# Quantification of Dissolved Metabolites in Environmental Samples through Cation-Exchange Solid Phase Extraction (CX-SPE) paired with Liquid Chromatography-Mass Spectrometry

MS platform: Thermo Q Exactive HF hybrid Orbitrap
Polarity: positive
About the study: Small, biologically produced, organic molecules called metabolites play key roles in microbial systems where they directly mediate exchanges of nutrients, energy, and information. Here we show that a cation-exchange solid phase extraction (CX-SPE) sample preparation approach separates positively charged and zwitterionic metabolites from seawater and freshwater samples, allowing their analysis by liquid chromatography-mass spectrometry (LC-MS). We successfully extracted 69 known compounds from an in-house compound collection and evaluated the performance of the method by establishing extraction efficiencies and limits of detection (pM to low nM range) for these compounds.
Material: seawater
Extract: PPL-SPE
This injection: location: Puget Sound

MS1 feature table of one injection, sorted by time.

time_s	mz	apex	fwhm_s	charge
472	284.149	2.0e4	12	-
472	127.061	1.8e4	5	-
473	330.154	2.4e4	64	-
473	164.107	2.0e4	27	-
474	105.045	1.2e5	19	-
474	318.300	2.3e4	10	-
474	318.155	2.0e4	29	-
474	227.175	1.9e4	7	-
474	293.113	1.8e4	8	-
474	136.994	1.7e4	14	-
474	164.136	1.6e4	7	-
475	262.144	2.3e4	16	-
475	182.092	1.9e4	10	-
475	281.113	1.7e4	28	-
475	82.053	1.6e4	11	-
476	290.072	3.4e4	21	-
476	269.088	2.8e4	14	-
476	423.027	2.4e4	8	-
476	266.139	2.2e4	24	-
476	441.889	1.8e4	8	-
476	202.108	1.8e4	6	-
476	158.096	1.5e4	8	-
476	156.138	1.5e4	14	-
477	310.890	3.9e4	7	-
477	200.035	3.9e4	16	-
477	429.980	2.9e4	11	-
477	113.060	2.3e4	24	-
477	91.042	2.1e4	40	-
477	252.123	1.8e4	14	-
477	140.034	1.6e4	8	-
477	118.069	1.6e4	7	-
477	358.186	1.6e4	9	-
477	243.149	1.5e4	26	-
478	229.122	3.1e4	8	-
478	506.793	2.6e4	6	-
478	414.176	2.1e4	22	-
478	511.749	2.1e4	7	-
478	317.843	2.0e4	6	-
478	85.040	1.7e4	8	-
479	116.985	9.9e4	8	-
479	114.987	8.8e4	8	-
479	425.025	6.6e4	10	-
479	312.888	3.2e4	6	-
479	427.023	3.1e4	8	-
479	240.123	2.3e4	43	-
479	605.744	2.0e4	8	-
479	513.747	1.9e4	5	-
479	119.942	1.9e4	6	-
479	406.056	1.8e4	10	-
479	315.845	1.8e4	7	-
479	366.211	1.7e4	10	-
480	141.034	3.6e4	16	-
480	84.045	2.6e4	58	-
480	508.791	2.5e4	7	-
480	167.922	2.3e4	16	-
480	137.082	2.3e4	18	-
480	121.076	1.9e4	7	-
480	149.060	1.6e4	8	-
481	64.016	9.0e4	24	-
481	154.097	3.8e4	20	-
481	164.093	1.9e4	17	-
482	118.117	4.2e4	18	-
482	386.181	2.5e4	51	-
482	161.096	2.3e4	36	-
482	224.128	2.2e4	30	-
482	198.185	2.2e4	27	-
482	314.160	2.0e4	18	-
482	159.030	1.9e4	27	-
482	142.869	1.8e4	12	-
482	98.097	1.7e4	5	-
482	251.985	1.6e4	5	-
482	400.160	1.6e4	18	-
483	337.983	1.3e5	23	-
483	257.151	6.5e4	48	-
483	524.216	4.2e4	86	-
483	439.891	4.0e4	20	-
483	326.160	2.5e4	53	-
483	165.924	2.4e4	9	-
483	284.197	2.4e4	20	-
483	437.893	2.4e4	14	-
483	204.123	2.3e4	9	-
483	169.097	2.2e4	56	-
483	388.160	1.6e4	8	-
483	256.264	1.6e4	10	-
484	198.037	3.4e4	18	-
484	128.071	2.7e4	19	-
484	354.051	2.3e4	22	-
484	207.124	2.0e4	13	-
484	398.180	2.0e4	10	-
484	416.214	1.6e4	9	-
484	211.867	1.6e4	8	-
484	335.985	1.1e5	22	-
484	265.118	3.3e4	37	-
484	680.480	2.5e4	12	-
484	241.118	2.2e4	15	-
484	253.118	2.0e4	11	-
484	219.047	2.0e4	14	-
484	313.142	1.9e4	9	-
484	410.374	1.9e4	27	-
484	302.138	1.7e4	9	-
